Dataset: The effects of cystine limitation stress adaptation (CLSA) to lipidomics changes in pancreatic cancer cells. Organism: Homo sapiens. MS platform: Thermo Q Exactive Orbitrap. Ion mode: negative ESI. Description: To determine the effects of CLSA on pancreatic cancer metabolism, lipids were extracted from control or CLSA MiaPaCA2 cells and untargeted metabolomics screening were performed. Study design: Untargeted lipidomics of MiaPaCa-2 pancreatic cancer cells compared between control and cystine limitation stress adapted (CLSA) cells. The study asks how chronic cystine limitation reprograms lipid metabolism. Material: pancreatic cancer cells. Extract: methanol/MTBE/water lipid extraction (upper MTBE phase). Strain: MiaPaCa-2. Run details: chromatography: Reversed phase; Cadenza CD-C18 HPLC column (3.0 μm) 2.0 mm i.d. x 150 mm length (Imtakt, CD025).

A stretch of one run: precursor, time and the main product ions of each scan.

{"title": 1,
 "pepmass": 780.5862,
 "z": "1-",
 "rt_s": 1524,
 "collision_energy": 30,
 "peaks": [[55.974, 4], [57.034, 9], [70.027, 4], [97.067, 42], [101.025, 22], [112.109, 4], [115.922, 100], [141.871, 5], [158.976, 37], [159.008, 6], [159.067, 21], [204.210, 4], [303.223, 4], [333.365, 5], [340.305, 5], [355.896, 5], [410.787, 4], [416.947, 4], [427.300, 5], [640.974, 4], [749.289, 5]]}

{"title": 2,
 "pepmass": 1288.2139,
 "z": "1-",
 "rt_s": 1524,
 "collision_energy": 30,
 "peaks": [[134.977, 10], [163.806, 14], [229.018, 24], [278.072, 12], [325.168, 12], [338.343, 13], [364.360, 17], [467.574, 12], [592.052, 11], [598.529, 12], [620.601, 100], [621.599, 15], [698.766, 15], [702.342, 15], [753.995, 14], [974.783, 14], [1100.681, 13]]}

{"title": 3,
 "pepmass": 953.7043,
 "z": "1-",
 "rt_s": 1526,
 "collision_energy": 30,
 "peaks": [[112.987, 100], [131.057, 7], [168.044, 7], [185.042, 9], [227.893, 10], [253.217, 8], [281.249, 37], [346.112, 7], [461.898, 9], [487.984, 7], [625.999, 7], [700.775, 8], [718.618, 8]]}

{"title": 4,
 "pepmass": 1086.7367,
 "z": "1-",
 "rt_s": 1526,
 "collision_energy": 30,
 "peaks": [[89.025, 9], [101.025, 10], [112.987, 100], [113.025, 7], [119.036, 4], [143.036, 2], [161.046, 3], [179.057, 4], [243.049, 6], [648.632, 6], [810.688, 2], [814.656, 4], [972.742, 2]]}

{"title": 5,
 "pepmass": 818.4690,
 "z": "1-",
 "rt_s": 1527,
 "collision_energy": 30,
 "peaks": [[59.976, 71], [64.046, 82], [189.012, 75], [223.174, 81], [230.117, 74], [343.701, 78], [403.083, 100], [440.524, 89], [586.030, 93], [611.780, 81], [615.306, 77], [634.492, 88], [754.130, 85], [803.111, 88], [809.674, 81]]}

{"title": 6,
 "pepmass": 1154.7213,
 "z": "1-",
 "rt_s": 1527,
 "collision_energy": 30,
 "peaks": [[89.025, 5], [101.025, 7], [112.987, 100], [161.046, 2], [648.630, 2]]}

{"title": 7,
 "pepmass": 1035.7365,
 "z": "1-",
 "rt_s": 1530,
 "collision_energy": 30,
 "peaks": [[104.087, 59], [228.004, 100], [232.114, 64], [401.421, 67], [468.142, 71], [640.096, 77], [648.806, 76]]}

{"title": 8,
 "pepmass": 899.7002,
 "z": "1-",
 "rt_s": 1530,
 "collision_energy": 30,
 "peaks": [[72.979, 5], [78.959, 57], [84.024, 4], [96.971, 8], [104.931, 6], [152.997, 88], [169.798, 5], [234.827, 5], [281.249, 42], [282.252, 24], [369.929, 5], [393.374, 100], [394.378, 80], [431.011, 5], [529.366, 8], [530.371, 20], [547.375, 9], [548.379, 11], [558.272, 5], [569.929, 6], [669.433, 5], [719.997, 6], [722.483, 6]]}

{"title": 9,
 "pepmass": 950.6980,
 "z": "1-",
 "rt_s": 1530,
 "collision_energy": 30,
 "peaks": [[68.996, 15], [112.987, 100]]}

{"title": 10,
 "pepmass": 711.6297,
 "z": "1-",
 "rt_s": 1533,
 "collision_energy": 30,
 "peaks": [[61.988, 100]]}

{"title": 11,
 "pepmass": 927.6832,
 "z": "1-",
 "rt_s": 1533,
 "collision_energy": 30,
 "peaks": [[112.987, 100], [168.044, 4], [253.217, 5], [281.249, 7], [379.358, 2], [799.675, 10]]}

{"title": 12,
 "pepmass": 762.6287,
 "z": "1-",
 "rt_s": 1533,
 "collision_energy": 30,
 "peaks": [[55.937, 5], [68.996, 32], [69.932, 18], [112.987, 100], [114.144, 4], [122.074, 4], [259.208, 4], [259.222, 4], [261.081, 4], [278.068, 4], [333.129, 4], [359.262, 4], [417.866, 4]]}

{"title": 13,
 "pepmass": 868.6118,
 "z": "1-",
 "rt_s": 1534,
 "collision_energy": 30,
 "peaks": [[61.921, 2], [87.080, 3], [140.013, 4], [140.183, 2], [184.957, 2], [189.200, 3], [196.039, 4], [211.945, 2], [253.218, 63], [254.220, 3], [267.232, 2], [281.249, 100], [282.252, 4], [289.777, 3], [305.248, 6], [339.327, 30], [367.358, 18], [716.866, 3], [726.332, 3], [748.138, 3]]}

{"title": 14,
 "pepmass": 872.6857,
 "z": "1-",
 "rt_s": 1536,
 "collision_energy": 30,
 "peaks": [[78.959, 20], [96.971, 13], [119.036, 17], [122.945, 11], [152.997, 79], [255.233, 66], [276.972, 11], [367.359, 12], [379.937, 11], [393.373, 100], [403.841, 11], [529.368, 12], [529.443, 12], [605.724, 11], [646.616, 16], [659.979, 11], [785.884, 14], [815.551, 12], [848.673, 11]]}

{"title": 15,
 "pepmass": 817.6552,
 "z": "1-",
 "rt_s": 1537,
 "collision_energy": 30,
 "peaks": [[63.970, 1], [72.984, 1], [106.943, 1], [150.033, 2], [182.023, 3], [193.876, 2], [203.072, 3], [247.100, 2], [335.704, 2], [350.794, 2], [478.889, 2], [479.198, 2], [557.869, 2], [773.666, 11], [795.339, 2], [817.654, 100]]}

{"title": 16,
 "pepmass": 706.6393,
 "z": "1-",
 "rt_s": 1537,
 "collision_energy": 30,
 "peaks": [[56.007, 29], [77.014, 26], [97.880, 24], [156.849, 27], [237.222, 35], [284.873, 24], [325.922, 26], [399.775, 27], [404.390, 100], [437.380, 23], [480.470, 31], [510.888, 25], [610.435, 25], [660.632, 41]]}

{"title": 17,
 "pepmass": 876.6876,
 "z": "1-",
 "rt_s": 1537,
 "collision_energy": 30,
 "peaks": [[61.988, 100], [78.959, 2], [168.044, 2], [799.674, 3]]}

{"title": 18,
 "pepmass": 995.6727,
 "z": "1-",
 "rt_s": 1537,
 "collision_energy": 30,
 "peaks": [[112.987, 100], [799.677, 10]]}

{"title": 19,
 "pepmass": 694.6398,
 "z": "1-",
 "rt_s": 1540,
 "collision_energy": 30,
 "peaks": [[55.940, 92], [60.022, 94], [243.286, 97], [259.099, 94], [309.184, 88], [345.681, 100], [393.080, 87], [407.342, 99], [430.523, 100], [478.189, 91], [494.423, 94]]}

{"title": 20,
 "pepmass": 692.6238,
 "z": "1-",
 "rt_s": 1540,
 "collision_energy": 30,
 "peaks": [[72.010, 44], [103.927, 46], [112.006, 37], [198.011, 45], [235.207, 56], [235.291, 43], [355.907, 51], [392.390, 100], [397.858, 47], [504.530, 46], [646.616, 56]]}

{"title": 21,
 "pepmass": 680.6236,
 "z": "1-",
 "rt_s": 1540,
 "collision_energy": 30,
 "peaks": [[82.069, 73], [84.879, 83], [86.025, 75], [112.978, 76], [161.936, 76], [195.842, 100], [220.164, 67], [294.235, 76], [663.625, 96]]}

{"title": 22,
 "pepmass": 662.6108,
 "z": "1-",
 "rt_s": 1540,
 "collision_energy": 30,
 "peaks": [[54.078, 93], [80.114, 100], [166.027, 85], [239.266, 98], [295.091, 94], [304.261, 95], [311.055, 92], [500.350, 94]]}

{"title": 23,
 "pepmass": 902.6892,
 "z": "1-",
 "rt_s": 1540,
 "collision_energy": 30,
 "peaks": [[73.906, 3], [87.010, 4], [133.055, 4], [142.126, 3], [168.044, 6], [196.786, 3], [227.202, 15], [241.218, 36], [255.233, 100], [256.236, 4], [379.358, 51], [393.374, 24], [411.711, 4], [565.118, 4], [587.741, 4], [597.938, 3], [673.363, 3], [814.169, 4]]}

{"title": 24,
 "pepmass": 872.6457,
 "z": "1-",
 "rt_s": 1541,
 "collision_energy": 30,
 "peaks": [[78.959, 48], [152.997, 90], [183.222, 6], [203.997, 7], [227.769, 7], [238.170, 5], [255.233, 26], [270.125, 6], [281.248, 38], [326.260, 8], [365.342, 31], [367.358, 100], [375.223, 6], [393.375, 51], [419.266, 6], [452.507, 7], [503.351, 13], [521.363, 7]]}

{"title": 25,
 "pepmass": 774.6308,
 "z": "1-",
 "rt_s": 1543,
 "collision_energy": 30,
 "peaks": [[68.996, 32], [75.894, 3], [80.969, 3], [112.987, 100], [255.233, 42], [339.327, 13], [357.178, 3], [365.243, 3], [409.466, 3], [459.958, 3], [527.206, 4], [527.242, 3], [587.447, 3]]}

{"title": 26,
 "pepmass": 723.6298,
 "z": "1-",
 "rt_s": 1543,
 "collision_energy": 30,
 "peaks": [[61.988, 100], [96.879, 2], [229.962, 2], [636.986, 2]]}

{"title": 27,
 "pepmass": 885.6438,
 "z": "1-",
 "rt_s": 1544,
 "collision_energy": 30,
 "peaks": [[78.959, 13], [118.978, 7], [138.918, 8], [168.044, 77], [254.065, 7], [261.163, 8], [334.900, 9], [362.061, 9], [545.960, 10], [732.929, 9], [734.814, 8], [743.004, 10], [773.664, 10], [775.284, 9], [817.655, 100], [818.660, 11], [825.690, 96]]}

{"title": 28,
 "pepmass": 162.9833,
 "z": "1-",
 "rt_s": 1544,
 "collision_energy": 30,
 "peaks": [[92.997, 4], [118.994, 100], [119.051, 10], [120.046, 3], [121.042, 8], [135.046, 3], [142.993, 6], [162.983, 3]]}

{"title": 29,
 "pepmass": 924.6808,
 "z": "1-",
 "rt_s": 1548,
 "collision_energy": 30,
 "peaks": [[68.996, 3], [97.261, 2], [112.987, 100]]}

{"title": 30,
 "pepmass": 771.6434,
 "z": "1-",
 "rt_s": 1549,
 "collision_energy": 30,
 "peaks": [[78.959, 30], [140.013, 100], [771.643, 46]]}

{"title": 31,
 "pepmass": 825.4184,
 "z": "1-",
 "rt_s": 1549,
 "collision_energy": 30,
 "peaks": [[61.988, 100], [97.262, 4]]}

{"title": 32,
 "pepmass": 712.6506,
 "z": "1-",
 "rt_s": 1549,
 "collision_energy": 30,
 "peaks": [[61.988, 7], [123.845, 4], [135.850, 5], [145.029, 4], [154.823, 5], [181.143, 5], [267.233, 68], [285.725, 5], [322.868, 6], [325.928, 5], [366.374, 17], [367.359, 41], [392.389, 6], [410.400, 100], [422.400, 73], [449.507, 6], [510.222, 5], [522.366, 5], [549.149, 5], [630.625, 7], [666.643, 28], [700.414, 5]]}

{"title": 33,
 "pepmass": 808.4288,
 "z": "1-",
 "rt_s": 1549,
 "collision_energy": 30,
 "peaks": [[57.030, 85], [97.993, 87], [106.005, 74], [174.891, 82], [203.964, 80], [311.336, 100], [419.837, 87], [489.409, 83], [558.446, 85], [759.323, 83]]}

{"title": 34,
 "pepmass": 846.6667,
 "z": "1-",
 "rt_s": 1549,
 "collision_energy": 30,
 "peaks": [[59.897, 20], [60.992, 22], [152.997, 31], [234.984, 23], [255.233, 29], [367.359, 100], [600.428, 21]]}

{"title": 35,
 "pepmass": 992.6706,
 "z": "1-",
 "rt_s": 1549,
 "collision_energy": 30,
 "peaks": [[112.987, 100], [331.265, 4]]}

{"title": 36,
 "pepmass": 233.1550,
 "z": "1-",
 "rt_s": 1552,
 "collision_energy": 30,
 "peaks": [[83.051, 1], [115.922, 1], [233.155, 100]]}

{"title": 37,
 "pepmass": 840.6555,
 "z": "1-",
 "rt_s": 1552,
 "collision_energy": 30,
 "peaks": [[140.013, 8], [196.039, 4], [253.217, 4], [267.233, 23], [281.249, 100], [282.252, 4], [295.264, 3], [379.359, 32], [393.374, 6]]}

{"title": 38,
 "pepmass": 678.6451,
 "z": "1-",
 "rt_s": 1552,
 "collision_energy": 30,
 "peaks": [[68.934, 68], [287.114, 88], [396.454, 94], [414.759, 88], [607.916, 88], [647.233, 100]]}

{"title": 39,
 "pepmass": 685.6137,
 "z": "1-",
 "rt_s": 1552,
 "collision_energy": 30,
 "peaks": [[61.988, 100], [67.973, 2], [246.773, 2], [294.328, 2], [415.965, 2], [646.741, 3], [683.751, 2]]}

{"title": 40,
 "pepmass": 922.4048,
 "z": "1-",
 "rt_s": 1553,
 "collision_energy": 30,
 "peaks": [[101.127, 3], [113.035, 3], [115.922, 100], [158.976, 25], [164.814, 4], [211.881, 3], [264.002, 4], [354.724, 4], [358.713, 4], [377.168, 4], [395.784, 4], [707.003, 4]]}

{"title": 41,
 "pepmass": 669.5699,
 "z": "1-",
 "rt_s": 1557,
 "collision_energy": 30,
 "peaks": [[65.995, 67], [65.999, 68], [70.949, 99], [93.063, 79], [169.104, 79], [233.229, 75], [244.925, 79], [257.286, 66], [280.696, 71], [467.154, 72], [623.619, 100], [643.125, 72]]}

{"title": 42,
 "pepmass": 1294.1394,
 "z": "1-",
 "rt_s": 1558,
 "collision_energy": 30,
 "peaks": [[112.987, 67], [166.088, 74], [273.269, 65], [340.145, 71], [343.955, 82], [366.087, 76], [406.081, 72], [429.365, 85], [599.898, 78], [656.684, 100], [658.463, 73], [1095.753, 73]]}

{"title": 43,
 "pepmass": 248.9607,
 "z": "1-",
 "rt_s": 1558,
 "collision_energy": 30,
 "peaks": [[103.921, 3], [112.987, 100], [154.975, 3], [228.990, 3]]}

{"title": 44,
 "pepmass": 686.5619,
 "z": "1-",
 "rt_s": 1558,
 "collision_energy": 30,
 "peaks": [[53.007, 3], [61.988, 100], [82.088, 2], [95.029, 2], [210.167, 2], [214.054, 2], [319.075, 2], [364.152, 2], [458.336, 3], [463.783, 2], [483.789, 2], [591.354, 2], [650.395, 3], [656.832, 2]]}

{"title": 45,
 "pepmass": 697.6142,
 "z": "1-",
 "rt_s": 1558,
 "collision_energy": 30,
 "peaks": [[61.988, 100]]}

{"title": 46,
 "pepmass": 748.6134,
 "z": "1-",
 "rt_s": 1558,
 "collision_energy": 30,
 "peaks": [[68.996, 45], [92.872, 3], [112.987, 100], [138.077, 3], [152.201, 3], [216.078, 3], [251.292, 3], [393.398, 3], [675.998, 3]]}

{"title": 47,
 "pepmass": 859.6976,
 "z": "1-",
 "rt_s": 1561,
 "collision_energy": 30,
 "peaks": [[78.959, 24], [82.035, 4], [98.878, 4], [168.044, 100], [266.127, 5], [503.823, 5], [516.655, 5], [536.846, 5], [687.385, 5], [710.817, 5], [779.050, 6], [797.335, 5], [799.675, 93]]}

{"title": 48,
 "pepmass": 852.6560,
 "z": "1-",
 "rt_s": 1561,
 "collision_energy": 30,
 "peaks": [[98.069, 2], [140.013, 3], [185.998, 3], [196.040, 3], [243.037, 2], [288.804, 3], [305.249, 100], [306.253, 4], [367.359, 32], [565.593, 3], [613.509, 3]]}

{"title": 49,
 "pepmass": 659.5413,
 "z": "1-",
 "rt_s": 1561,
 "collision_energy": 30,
 "peaks": [[66.063, 70], [107.961, 74], [125.034, 69], [140.925, 76], [153.849, 78], [178.013, 100], [207.892, 84], [227.881, 73], [246.271, 86], [277.038, 70], [417.875, 73], [531.873, 81]]}

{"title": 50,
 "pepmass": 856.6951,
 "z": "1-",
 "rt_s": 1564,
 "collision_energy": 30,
 "peaks": [[65.033, 85], [119.971, 91], [131.142, 85], [184.178, 84], [288.359, 93], [295.184, 89], [347.200, 97], [422.738, 87], [452.769, 100]]}

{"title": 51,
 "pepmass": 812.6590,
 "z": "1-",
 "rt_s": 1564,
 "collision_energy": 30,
 "peaks": [[123.884, 2], [281.249, 100], [282.252, 3], [309.280, 3], [337.312, 2], [365.343, 33], [503.312, 2], [548.409, 4], [584.246, 2], [724.085, 2]]}
